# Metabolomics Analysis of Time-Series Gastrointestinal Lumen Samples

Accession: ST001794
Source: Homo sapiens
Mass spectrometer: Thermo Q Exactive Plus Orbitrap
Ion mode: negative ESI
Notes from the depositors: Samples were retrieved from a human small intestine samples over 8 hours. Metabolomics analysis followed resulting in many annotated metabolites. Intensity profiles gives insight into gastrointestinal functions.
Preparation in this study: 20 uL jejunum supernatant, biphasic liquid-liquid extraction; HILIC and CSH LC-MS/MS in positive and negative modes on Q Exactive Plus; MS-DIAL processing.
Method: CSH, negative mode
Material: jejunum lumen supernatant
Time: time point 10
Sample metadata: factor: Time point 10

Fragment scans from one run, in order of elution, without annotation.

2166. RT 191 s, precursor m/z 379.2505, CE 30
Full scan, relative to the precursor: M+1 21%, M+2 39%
- 283.2630:999

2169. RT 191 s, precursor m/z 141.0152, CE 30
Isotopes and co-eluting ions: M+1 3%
- 100.6991:850
- 120.5448:999

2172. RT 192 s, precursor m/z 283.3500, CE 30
- 283.1859:8
- 283.2629:999
- 283.3207:7
- 283.3347:7

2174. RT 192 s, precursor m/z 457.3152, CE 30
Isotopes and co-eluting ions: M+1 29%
- 100.1076:107
- 154.9461:734
- 172.9567:999
- 304.2068:164
- 343.4096:111

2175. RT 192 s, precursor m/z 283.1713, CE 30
- 70.8138:999
- 283.1681:585

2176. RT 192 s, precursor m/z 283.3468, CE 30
- 70.8138:999

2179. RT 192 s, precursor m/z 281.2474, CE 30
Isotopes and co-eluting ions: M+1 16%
- 70.3101:12
- 281.2473:999

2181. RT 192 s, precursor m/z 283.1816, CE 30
- 197.2411:999

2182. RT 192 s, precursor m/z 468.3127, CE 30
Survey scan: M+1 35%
- 283.2629:999

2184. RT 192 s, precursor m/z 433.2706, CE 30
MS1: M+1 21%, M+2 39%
- 90.8354:254
- 105.2896:271
- 199.4005:578
- 283.2629:999
- 351.2513:445
- 383.3158:258

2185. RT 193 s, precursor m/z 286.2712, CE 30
- 71.5662:10
- 198.8501:5
- 286.2722:999

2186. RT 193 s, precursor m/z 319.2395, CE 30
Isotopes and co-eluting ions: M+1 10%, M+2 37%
- 98.5069:409
- 98.5154:465
- 199.4304:999
- 199.4495:614
- 209.9762:424
- 223.4154:489
- 237.7873:473
- 240.3368:507

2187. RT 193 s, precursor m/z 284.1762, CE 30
- 71.0647:999
- 71.0698:495

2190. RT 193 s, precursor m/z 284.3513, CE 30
- 71.0647:999
- 71.0697:458

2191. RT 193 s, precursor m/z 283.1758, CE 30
- 70.8139:999

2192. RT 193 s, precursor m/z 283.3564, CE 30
- 70.8139:999

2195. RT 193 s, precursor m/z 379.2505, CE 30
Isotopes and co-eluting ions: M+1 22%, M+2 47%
- 283.2630:999

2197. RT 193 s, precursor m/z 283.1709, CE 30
- 70.8139:999

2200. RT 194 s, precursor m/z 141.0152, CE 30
- 81.4561:999

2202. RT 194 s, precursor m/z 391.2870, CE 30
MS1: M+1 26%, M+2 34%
- 150.8208:665
- 155.0305:684
- 203.1189:834
- 315.0271:823
- 328.8310:714
- 333.2633:999

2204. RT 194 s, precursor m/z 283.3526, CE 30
- 70.8140:515
- 197.3267:999

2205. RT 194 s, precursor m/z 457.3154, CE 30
- 154.9457:639
- 172.9563:999
- 197.8001:68
- 283.2637:174

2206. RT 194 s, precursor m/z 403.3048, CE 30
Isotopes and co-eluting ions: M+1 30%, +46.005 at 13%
- 104.8938:535
- 205.1760:630
- 283.2632:999
- 313.2531:734
- 331.2657:985

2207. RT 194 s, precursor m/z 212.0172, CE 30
- 92.0489:354
- 136.0421:245
- 140.9999:358
- 146.0958:502
- 148.1115:999
- 156.0108:227

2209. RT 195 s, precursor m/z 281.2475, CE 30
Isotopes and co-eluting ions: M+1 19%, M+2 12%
- 70.3100:13
- 281.2473:999

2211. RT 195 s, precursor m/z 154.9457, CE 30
- 138.9506:8
- 154.9457:999

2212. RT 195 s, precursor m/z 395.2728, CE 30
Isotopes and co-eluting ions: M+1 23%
- 234.3958:973
- 244.9990:999
- 262.2795:945

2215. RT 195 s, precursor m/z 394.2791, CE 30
- 72.2760:486
- 94.4752:487
- 104.6068:635
- 130.4170:630
- 201.2706:999
- 262.4845:677
- 336.9845:555
- 367.2178:556

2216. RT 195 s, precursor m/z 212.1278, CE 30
- 92.0489:326
- 134.0268:55
- 136.0421:218
- 140.9997:329
- 146.0958:466
- 148.1115:999
- 156.0108:195

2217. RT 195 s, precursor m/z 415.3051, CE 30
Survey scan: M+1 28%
- 77.0337:134
- 104.0677:147
- 127.8294:134
- 129.1493:129
- 203.1170:175
- 314.8717:999
- 354.8683:159
- 378.8665:135

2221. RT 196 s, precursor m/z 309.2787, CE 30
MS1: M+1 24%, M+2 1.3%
- 77.3175:11
- 309.2785:999

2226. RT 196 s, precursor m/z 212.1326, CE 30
- 92.0489:342
- 136.0420:234
- 140.9997:316
- 146.0959:496
- 148.1115:999
- 156.0107:234

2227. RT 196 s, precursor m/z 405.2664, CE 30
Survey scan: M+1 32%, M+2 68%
- 309.2786:999

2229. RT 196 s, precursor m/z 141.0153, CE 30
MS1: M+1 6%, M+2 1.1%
- 84.1389:780
- 89.8103:999
- 122.2510:751

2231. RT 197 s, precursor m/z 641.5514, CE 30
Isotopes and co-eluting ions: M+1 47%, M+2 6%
- 309.2786:999
- 641.5461:115

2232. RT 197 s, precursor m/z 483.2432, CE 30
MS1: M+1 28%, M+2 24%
- 154.9457:698
- 172.9563:999
- 309.2784:242

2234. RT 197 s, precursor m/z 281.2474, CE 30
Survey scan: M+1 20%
- 70.3099:11
- 281.2474:999

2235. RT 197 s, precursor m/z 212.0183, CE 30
- 92.0489:305
- 136.0421:223
- 140.9999:330
- 146.0959:422
- 148.1115:999
- 156.0107:206

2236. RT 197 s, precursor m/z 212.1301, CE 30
- 92.0490:319
- 134.0262:53
- 136.0422:236
- 140.9998:321
- 146.0958:503
- 148.1115:999
- 156.0109:200

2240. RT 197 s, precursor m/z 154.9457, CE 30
- 90.1976:14
- 154.9457:999

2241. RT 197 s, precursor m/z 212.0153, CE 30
- 92.0489:346
- 134.0266:69
- 136.0421:250
- 140.9999:373
- 146.0959:514
- 148.1115:999
- 156.0108:247

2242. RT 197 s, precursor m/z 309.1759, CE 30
- 77.3175:999

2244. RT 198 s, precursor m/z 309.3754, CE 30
- 309.1949:7
- 309.2133:6
- 309.2785:999
- 309.3656:6
- 309.3852:7

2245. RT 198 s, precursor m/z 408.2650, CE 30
- 309.2786:251
- 310.2822:999

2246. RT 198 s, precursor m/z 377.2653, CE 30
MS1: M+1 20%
- 281.2479:50
- 309.2786:999
- 377.2657:298

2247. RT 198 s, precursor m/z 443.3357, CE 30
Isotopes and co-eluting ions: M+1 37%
- 70.6870:821
- 88.0154:889
- 134.7544:917
- 168.9682:907
- 224.3443:999

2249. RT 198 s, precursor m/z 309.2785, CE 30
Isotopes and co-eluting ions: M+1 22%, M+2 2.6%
- 77.3177:14
- 309.2786:999

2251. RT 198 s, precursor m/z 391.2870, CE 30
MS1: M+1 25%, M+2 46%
- 197.7944:364
- 309.2779:518
- 311.2846:999
- 329.2437:328
- 349.2737:140

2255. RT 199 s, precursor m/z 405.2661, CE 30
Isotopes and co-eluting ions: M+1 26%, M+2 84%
- 309.2786:999

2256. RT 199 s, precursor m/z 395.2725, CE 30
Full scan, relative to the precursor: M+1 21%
- 113.8484:467
- 144.1832:476
- 175.9108:450
- 297.2815:469
- 304.2166:999

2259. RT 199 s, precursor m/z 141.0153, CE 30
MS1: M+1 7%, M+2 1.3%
- 73.4228:878
- 74.9547:886
- 75.2031:999
